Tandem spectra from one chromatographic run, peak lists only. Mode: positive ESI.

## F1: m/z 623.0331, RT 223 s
mz <- c(108.0476, 143.1145, 181.0868, 273.0838, 302.0569, 302.2089, 307.1392, 325.1195, 334.8395, 342.2346, 349.9966, 399.2187, 405.2463, 414.2026, 459.1352, 471.7211, 479.0019, 501.0454, 514.1895, 514.7485, 532.9458, 542.7047, 546.0717, 562.1675, 565.7550, 600.9711, 621.3093, 623.0292)
RelativeIntensity <- c(75, 72, 68, 65, 93, 63, 68, 68, 67, 69, 68, 64, 61, 69, 64, 80, 80, 65, 60, 69, 68, 100, 61, 60, 80, 79, 60, 80)

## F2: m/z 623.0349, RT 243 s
mz <- c(86.0972, 120.0785, 125.0717, 132.1038, 165.0583, 182.0843, 223.1152, 226.1241, 295.8981, 329.8572, 348.0511, 357.2673, 359.0165, 386.9550, 389.1831, 392.9686, 428.8247, 429.1747, 431.2320, 442.8421, 445.9429, 446.8080, 477.8502, 503.1215, 557.9766, 566.6685, 597.7258, 623.0392)
RelativeIntensity <- c(68, 67, 54, 54, 45, 70, 50, 62, 45, 59, 62, 55, 64, 55, 45, 48, 51, 50, 53, 74, 51, 50, 69, 48, 60, 57, 56, 100)

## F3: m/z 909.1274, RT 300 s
mz <- c(159.0866, 203.1034, 204.1140, 205.0978, 225.0762, 249.1292, 265.0990, 277.1494, 302.1735, 385.2406, 433.8324, 488.2435, 530.8653, 643.0550, 651.4598, 652.9625, 659.9550, 689.1583, 694.8788, 696.9973, 708.3681, 730.5681, 734.6469, 779.0627, 806.9093, 808.8303, 816.5141, 881.0793)
RelativeIntensity <- c(11, 100, 14, 12, 11, 10, 9, 9, 13, 10, 10, 11, 11, 10, 13, 9, 10, 10, 10, 10, 10, 10, 9, 10, 9, 9, 9, 10)

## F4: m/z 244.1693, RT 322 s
mz <- c(79.0576, 81.0692, 99.0545, 102.9700, 109.0396, 118.0634, 124.0916, 126.0360, 132.0465, 132.9343, 136.0092, 142.1577, 144.0959, 155.0037, 158.0602, 159.0672, 159.0973, 169.0965, 172.0779, 173.0821, 177.0437, 180.9664, 184.0758, 185.0826, 186.0957, 198.0816, 207.9197, 244.1691)
RelativeIntensity <- c(14, 11, 19, 12, 13, 12, 14, 13, 10, 11, 13, 11, 12, 11, 21, 100, 14, 15, 54, 17, 11, 13, 37, 21, 12, 11, 11, 91)

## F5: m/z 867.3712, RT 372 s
mz <- c(138.9061, 150.0744, 432.0621, 437.1976, 438.1972, 440.1983, 440.9201, 453.1678, 453.7043, 454.1687, 454.2070, 454.2169, 454.2591, 455.1666, 456.4436, 457.1956, 495.1989, 510.9544, 532.9740, 534.1265, 538.8364, 552.1556, 617.1403, 714.9752, 800.2151, 831.1938, 833.2313, 849.0251)
RelativeIntensity <- c(6, 7, 10, 18, 6, 6, 6, 100, 6, 50, 6, 6, 7, 7, 6, 6, 6, 6, 6, 7, 6, 6, 8, 6, 7, 6, 6, 6)

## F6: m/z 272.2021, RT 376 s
mz <- c(91.0534, 97.1019, 117.9578, 121.1046, 130.0640, 131.0823, 135.1188, 141.9471, 158.0604, 159.0680, 160.0796, 163.0472, 170.0786, 171.0781, 172.0757, 182.9079, 184.0734, 194.8722, 201.1064, 212.1027, 228.1373, 230.1421, 242.1510, 243.0179, 258.1001, 268.8764, 270.1893, 272.2007)
RelativeIntensity <- c(9, 8, 15, 9, 9, 8, 9, 10, 13, 73, 20, 9, 8, 13, 44, 9, 24, 8, 8, 10, 9, 12, 9, 9, 11, 8, 24, 100)

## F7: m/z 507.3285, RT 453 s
mz <- c(80.9493, 112.0512, 119.0851, 124.0799, 130.0895, 135.1158, 148.1179, 151.0987, 152.0899, 161.1313, 164.9294, 183.0367, 197.0312, 203.0276, 208.1061, 235.8481, 248.2136, 253.1673, 279.2145, 280.1938, 312.1445, 319.8509, 375.3094, 429.3473, 431.3142, 465.1090, 468.8976, 507.3288)
RelativeIntensity <- c(13, 13, 14, 16, 14, 14, 19, 12, 12, 12, 12, 18, 12, 12, 14, 15, 15, 15, 18, 14, 13, 12, 12, 13, 14, 14, 12, 100)

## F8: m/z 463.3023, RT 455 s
mz <- c(86.0990, 135.1158, 150.0961, 164.9358, 165.0890, 168.1397, 171.0623, 184.1706, 189.1649, 199.1209, 201.1090, 215.9321, 226.1000, 230.1198, 237.0646, 243.1353, 250.0050, 275.1704, 290.1543, 333.0452, 337.1131, 397.2631, 419.2749, 419.3197, 430.1714, 460.2135, 461.3613, 463.3011)
RelativeIntensity <- c(14, 11, 10, 12, 12, 12, 11, 9, 11, 12, 13, 10, 9, 14, 11, 12, 11, 10, 10, 10, 14, 10, 9, 11, 13, 10, 12, 100)

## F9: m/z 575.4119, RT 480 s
mz <- c(89.0623, 111.0456, 123.1165, 137.1312, 163.0191, 172.9550, 251.1631, 265.2457, 275.2017, 277.0433, 279.0121, 279.1622, 280.1987, 286.3073, 291.2302, 292.2305, 301.1373, 304.2409, 305.2508, 307.1895, 307.2264, 315.2710, 321.2403, 323.2152, 349.2324, 359.2499, 365.1589, 575.4122)
RelativeIntensity <- c(15, 13, 13, 13, 12, 13, 12, 14, 16, 14, 14, 14, 13, 20, 23, 16, 12, 14, 18, 12, 17, 12, 27, 16, 18, 15, 15, 100)

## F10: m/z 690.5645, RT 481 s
mz <- c(95.0889, 149.0848, 184.0736, 200.1715, 206.1124, 207.1238, 213.0443, 223.1507, 314.1778, 319.2298, 321.2408, 324.2207, 333.2304, 337.2119, 345.1977, 347.2542, 349.2425, 349.2693, 365.1248, 389.2635, 390.2729, 392.3130, 393.3185, 394.3234, 435.3363, 449.3704, 601.0007, 645.3652)
RelativeIntensity <- c(15, 13, 23, 15, 14, 13, 15, 16, 15, 21, 25, 16, 14, 13, 17, 21, 17, 23, 18, 16, 14, 100, 71, 18, 14, 14, 14, 14)

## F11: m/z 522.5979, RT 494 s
mz <- c(99.1198, 123.1164, 159.0990, 162.9632, 166.0942, 175.0341, 199.0817, 240.1565, 255.0939, 256.2795, 270.3120, 298.3065, 299.1001, 311.2706, 321.2419, 321.2744, 333.1867, 371.0509, 371.3036, 373.2712, 379.1933, 383.2607, 421.2472, 451.2219, 519.3679, 520.3466, 520.8594, 522.6004)
RelativeIntensity <- c(10, 11, 10, 10, 11, 9, 10, 15, 12, 10, 9, 9, 9, 12, 11, 10, 9, 11, 9, 10, 9, 9, 11, 11, 10, 11, 10, 100)

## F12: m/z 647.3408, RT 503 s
mz <- c(188.1057, 197.0704, 229.0719, 229.1110, 277.1592, 277.9573, 279.1948, 287.2466, 291.1169, 291.1644, 297.2571, 297.7234, 305.2021, 306.2205, 311.2674, 315.2428, 319.2293, 320.2708, 321.2363, 335.2629, 341.9628, 351.2525, 360.2227, 379.2633, 404.2909, 421.2475, 424.2596, 647.3414)
RelativeIntensity <- c(12, 12, 12, 13, 12, 11, 13, 12, 21, 13, 12, 13, 13, 13, 11, 16, 18, 13, 42, 23, 12, 21, 13, 16, 13, 12, 13, 100)

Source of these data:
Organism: Pseudomonas aeruginosa
Acquired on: maXis
Study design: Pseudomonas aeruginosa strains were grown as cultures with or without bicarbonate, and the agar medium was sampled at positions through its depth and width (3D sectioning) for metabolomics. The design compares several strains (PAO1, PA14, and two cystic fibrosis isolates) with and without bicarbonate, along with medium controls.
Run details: strain: PACF08; treatment: bicarbonate
Dataset: Bicarbonate and Pseudomonas 3D
